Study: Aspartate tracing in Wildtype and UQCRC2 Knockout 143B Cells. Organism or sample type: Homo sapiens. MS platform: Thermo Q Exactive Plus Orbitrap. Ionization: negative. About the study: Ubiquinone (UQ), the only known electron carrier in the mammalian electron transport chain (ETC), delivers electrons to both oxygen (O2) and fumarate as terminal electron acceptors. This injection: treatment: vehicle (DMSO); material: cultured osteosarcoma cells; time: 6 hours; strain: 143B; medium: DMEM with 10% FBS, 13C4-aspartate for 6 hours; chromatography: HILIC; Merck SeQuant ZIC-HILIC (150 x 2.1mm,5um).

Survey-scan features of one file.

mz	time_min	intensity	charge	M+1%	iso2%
228.088	15.21	4.1e4	-	-	-
183.066	15.21	3.4e4	-	-	-
184.061	15.21	3.3e4	-	-	-
174.066	15.21	3.2e4	-	-	-
151.050	15.21	3.2e4	-	-	-
126.018	15.21	2.7e4	-	-	-
102.063	15.21	2.5e4	-	-	-
226.073	15.21	2.5e4	-	-	-
148.050	15.23	1.9e5	-	-	-
121.051	15.23	1.5e5	-	-	-
136.050	15.23	1.4e5	-	-	-
133.051	15.23	1.4e5	-	-	-
175.061	15.23	1.0e5	-	-	-
147.066	15.23	8.6e4	-	-	-
187.061	15.23	7.4e4	-	-	-
119.024	15.23	6.9e4	-	-	-
149.046	15.23	6.9e4	-	-	-
146.035	15.23	6.0e4	-	-	-
202.072	15.23	5.8e4	-	-	-
146.071	15.23	5.7e4	-	-	-
164.045	15.23	5.1e4	-	-	-
93.008	15.23	5.0e4	-	-	-
97.039	15.23	4.7e4	-	-	-
116.024	15.23	4.6e4	-	-	-
191.056	15.23	4.5e4	-	-	-
123.019	15.23	4.4e4	-	-	-
158.035	15.23	3.6e4	-	-	-
188.057	15.23	3.4e4	-	-	-
156.056	15.23	3.3e4	-	-	-
241.084	15.23	2.5e4	-	-	-
139.039	15.23	2.3e4	-	-	-
105.935	15.26	2.9e4	-	-	-
136.996	15.26	2.6e4	-	-	-
225.089	15.26	2.6e4	-	-	-
168.910	15.28	3.5e4	-	-	-
160.891	15.28	3.3e4	-	-	-
176.894	15.28	3.0e4	-	-	-
157.131	15.28	2.9e4	-	-	-
139.006	15.28	2.6e4	-	-	-
120.044	15.28	2.6e4	-	-	-
139.112	15.28	2.3e4	-	-	-
100.003	15.31	2.4e4	-	-	-
156.138	15.33	3.0e4	-	-	-
137.890	15.33	2.5e4	-	-	-
157.115	15.35	7.0e4	-	-	-
133.065	15.35	3.7e4	-	-	-
131.089	15.35	2.9e4	-	-	-
130.058	15.35	2.8e4	-	-	-
105.018	15.35	2.5e4	-	-	-
99.080	15.35	2.4e4	-	-	-
214.070	15.40	4.1e4	-	-	-
116.932	15.40	3.2e4	-	-	-
143.034	15.43	3.2e4	-	-	-
214.188	15.43	2.4e4	-	-	-
214.898	15.43	2.3e4	-	-	-
149.060	15.45	2.4e4	-	-	-
131.035	15.48	1.1e5	-	-	-
173.046	15.48	4.7e4	-	-	-
116.932	15.48	3.0e4	-	-	-
147.066	15.50	8.3e4	-	-	-
187.061	15.50	8.1e4	-	-	-
97.039	15.50	4.5e4	-	-	-
152.070	15.50	2.8e4	-	-	-
111.080	15.50	2.5e4	-	-	-
136.050	15.52	1.9e5	-	-	-
131.035	15.52	1.4e5	-	-	-
92.024	15.52	1.4e5	-	-	-
133.051	15.52	1.3e5	-	-	-
150.066	15.52	1.3e5	-	-	-
105.044	15.52	1.3e5	-	-	-
107.024	15.52	1.1e5	-	-	-
162.066	15.52	1.0e5	-	-	-
119.024	15.52	9.1e4	-	-	-
186.077	15.52	9.0e4	-	-	-
108.019	15.52	8.7e4	-	-	-
189.077	15.52	8.2e4	-	-	-
160.050	15.52	7.8e4	-	-	-
149.046	15.52	7.5e4	-	-	-
177.077	15.52	7.5e4	-	-	-
146.035	15.52	7.0e4	-	-	-
133.039	15.52	6.7e4	-	-	-
198.077	15.52	6.5e4	-	-	-
164.045	15.52	5.9e4	-	-	-
202.072	15.52	5.8e4	-	-	-
144.055	15.52	5.6e4	-	-	-
152.045	15.52	5.4e4	-	-	-
123.019	15.52	5.0e4	-	-	-
216.088	15.52	4.7e4	-	-	-
190.073	15.52	4.3e4	-	-	-
146.071	15.52	4.2e4	-	-	-
151.050	15.52	3.8e4	-	-	-
178.061	15.52	3.8e4	-	-	-
191.056	15.52	3.6e4	-	-	-
228.088	15.52	3.5e4	-	-	-
138.066	15.52	3.5e4	-	-	-
226.073	15.52	3.4e4	-	-	-
174.066	15.52	3.3e4	-	-	-
147.030	15.52	3.3e4	-	-	-
127.050	15.52	3.1e4	-	-	-
75.993	15.52	3.0e4	-	-	-
133.059	15.52	2.9e4	-	-	-
200.093	15.52	2.9e4	-	-	-
184.062	15.52	2.6e4	-	-	-
147.055	15.52	2.5e4	-	-	-
159.893	15.52	2.5e4	-	-	-
160.062	15.52	2.4e4	-	-	-
128.070	15.52	2.3e4	-	-	-
152.034	15.52	2.3e4	-	-	-
116.932	15.55	3.1e4	-	-	-
77.968	15.55	2.9e4	-	-	-
133.013	15.55	2.8e4	-	-	-
115.002	15.60	3.5e4	-	-	-
191.107	15.60	2.4e4	-	-	-
122.966	15.60	2.3e4	-	-	-
158.081	15.62	3.8e4	-	-	-
165.055	15.62	3.6e4	-	-	-
133.065	15.62	2.9e4	-	-	-
137.891	15.62	2.4e4	-	-	-
131.035	15.65	1.2e5	-	-	-
157.116	15.65	6.9e4	-	-	-
93.008	15.65	4.3e4	-	-	-
116.923	15.65	4.0e4	-	-	-
164.045	15.65	3.7e4	-	-	-
216.088	15.65	3.6e4	-	-	-
88.003	15.65	2.7e4	-	-	-
166.061	15.65	2.6e4	-	-	-
97.064	15.65	2.6e4	-	-	-
72.008	15.65	2.3e4	-	-	-
122.043	15.65	2.3e4	-	-	-
165.091	15.65	2.3e4	-	-	-
137.023	15.67	4.0e4	-	-	-
158.128	15.67	2.9e4	-	-	-
255.100	15.67	2.4e4	-	-	-
91.930	15.69	3.8e4	-	-	-
130.058	15.69	2.7e4	-	-	-
105.934	15.69	2.3e4	-	-	-
157.115	15.72	7.6e4	-	-	-
116.923	15.72	4.3e4	-	-	-
109.028	15.72	3.0e4	-	-	-
186.157	15.72	2.6e4	-	-	-
234.932	15.72	2.3e4	-	-	-
214.070	15.74	3.3e4	-	-	-
195.138	15.74	3.1e4	-	-	-
118.950	15.74	2.9e4	-	-	-
145.061	15.74	2.8e4	-	-	-
158.943	15.74	2.4e4	-	-	-
156.138	15.77	2.3e4	-	-	-
154.094	15.77	2.3e4	-	-	-
142.094	15.79	2.4e4	-	-	-
184.097	15.82	3.1e4	-	-	-
138.030	15.82	3.1e4	-	-	-
105.054	15.84	2.8e4	-	-	-
157.131	15.86	3.1e4	-	-	-
127.050	15.86	2.6e4	-	-	-
212.949	15.86	2.4e4	-	-	-
131.035	15.89	1.2e5	-	-	-
116.923	15.89	4.7e4	-	-	-
174.066	15.89	4.4e4	-	-	-
134.071	15.89	3.2e4	-	-	-
156.894	15.89	2.9e4	-	-	-
136.996	15.89	2.8e4	-	-	-
108.038	15.89	2.4e4	-	-	-
190.072	15.91	3.8e4	-	-	-
140.070	15.91	3.1e4	-	-	-
131.089	15.91	2.8e4	-	-	-
156.138	15.91	2.6e4	-	-	-
137.096	15.94	3.8e4	-	-	-
164.070	15.94	3.4e4	-	-	-
210.078	15.94	3.2e4	-	-	-
77.968	15.94	3.0e4	-	-	-
157.058	15.94	2.4e4	-	-	-
102.063	15.94	2.3e4	-	-	-
99.924	15.96	1.8e5	-	-	-
133.051	15.96	1.4e5	-	-	-
175.061	15.96	1.3e5	-	-	-
107.024	15.96	1.2e5	-	-	-
108.019	15.96	9.3e4	-	-	-
147.066	15.96	8.6e4	-	-	-
172.062	15.96	8.1e4	-	-	-
133.039	15.96	8.0e4	-	-	-
177.077	15.96	7.6e4	-	-	-
110.035	15.96	7.0e4	-	-	-
144.055	15.96	6.4e4	-	-	-
149.046	15.96	6.2e4	-	-	-
116.024	15.96	6.1e4	-	-	-
202.072	15.96	5.7e4	-	-	-
166.061	15.96	5.2e4	-	-	-
97.039	15.96	5.1e4	-	-	-
150.030	15.96	5.0e4	-	-	-
151.050	15.96	4.3e4	-	-	-
140.045	15.96	4.2e4	-	-	-
178.061	15.96	4.0e4	-	-	-
116.931	15.96	4.0e4	-	-	-
120.019	15.96	3.9e4	-	-	-
139.050	15.96	3.9e4	-	-	-
108.055	15.96	3.8e4	-	-	-
84.008	15.96	3.2e4	-	-	-
255.100	15.96	3.1e4	-	-	-
226.073	15.96	2.9e4	-	-	-
105.018	15.96	2.9e4	-	-	-
158.046	15.96	2.8e4	-	-	-
186.157	15.96	2.7e4	-	-	-
186.084	15.96	2.7e4	-	-	-
140.034	15.96	2.6e4	-	-	-
88.003	15.96	2.6e4	-	-	-
115.002	15.96	2.4e4	-	-	-
111.055	15.96	2.3e4	-	-	-
144.073	15.99	2.9e4	-	-	-
137.023	16.01	3.4e4	-	-	-
119.024	16.06	7.7e4	-	-	-
198.077	16.06	6.0e4	-	-	-
152.045	16.06	5.4e4	-	-	-
216.088	16.06	5.0e4	-	-	-
183.066	16.06	5.0e4	-	-	-
201.077	16.06	5.0e4	-	-	-
138.066	16.06	4.7e4	-	-	-
174.066	16.06	4.5e4	-	-	-
184.062	16.06	4.3e4	-	-	-
123.019	16.06	3.9e4	-	-	-
188.057	16.06	3.1e4	-	-	-
96.055	16.06	3.0e4	-	-	-
225.089	16.06	2.7e4	-	-	-
141.018	16.06	2.5e4	-	-	-
186.121	16.06	2.4e4	-	-	-
157.115	16.08	6.8e4	-	-	-
164.045	16.08	5.0e4	-	-	-
132.899	16.08	3.4e4	-	-	-
145.061	16.08	2.6e4	-	-	-
105.018	16.08	2.5e4	-	-	-
108.020	16.11	3.4e4	-	-	-
72.008	16.11	3.2e4	-	-	-
111.055	16.11	2.6e4	-	-	-
232.083	16.11	2.3e4	-	-	-
158.128	16.13	3.3e4	-	-	-
157.116	16.16	7.3e4	-	-	-
214.189	16.16	3.1e4	-	-	-
131.089	16.18	3.5e4	-	-	-
137.096	16.18	3.5e4	-	-	-
158.081	16.18	3.4e4	-	-	-
144.065	16.18	3.1e4	-	-	-
140.070	16.18	2.9e4	-	-	-
218.852	16.18	2.8e4	-	-	-
160.891	16.18	2.8e4	-	-	-
164.115	16.18	2.8e4	-	-	-
133.984	16.18	2.4e4	-	-	-
150.055	16.18	2.3e4	-	-	-
131.035	16.20	1.1e5	-	-	-
123.019	16.20	3.1e4	-	-	-
212.949	16.20	2.6e4	-	-	-
115.002	16.20	2.3e4	-	-	-
157.116	16.23	5.9e4	-	-	-
100.003	16.25	3.4e4	-	-	-
102.063	16.25	2.8e4	-	-	-
195.138	16.28	2.7e4	-	-	-
141.018	16.28	2.3e4	-	-	-
143.034	16.33	3.1e4	-	-	-
157.908	16.33	2.9e4	-	-	-
227.960	16.33	2.6e4	-	-	-
131.035	16.35	1.3e5	-	-	-
201.077	16.35	4.6e4	-	-	-
116.024	16.35	4.6e4	-	-	-
178.061	16.35	4.3e4	-	-	-
174.066	16.35	4.1e4	-	-	-
135.055	16.35	4.1e4	-	-	-
152.045	16.35	4.1e4	-	-	-
111.080	16.35	2.7e4	-	-	-
136.995	16.35	2.5e4	-	-	-
176.045	16.35	2.3e4	-	-	-
199.061	16.35	2.3e4	-	-	-
120.044	16.38	2.8e4	-	-	-
186.157	16.38	2.5e4	-	-	-
156.894	16.38	2.3e4	-	-	-
131.035	16.42	1.3e5	-	-	-
190.072	16.42	2.9e4	-	-	-
156.110	16.42	2.3e4	-	-	-
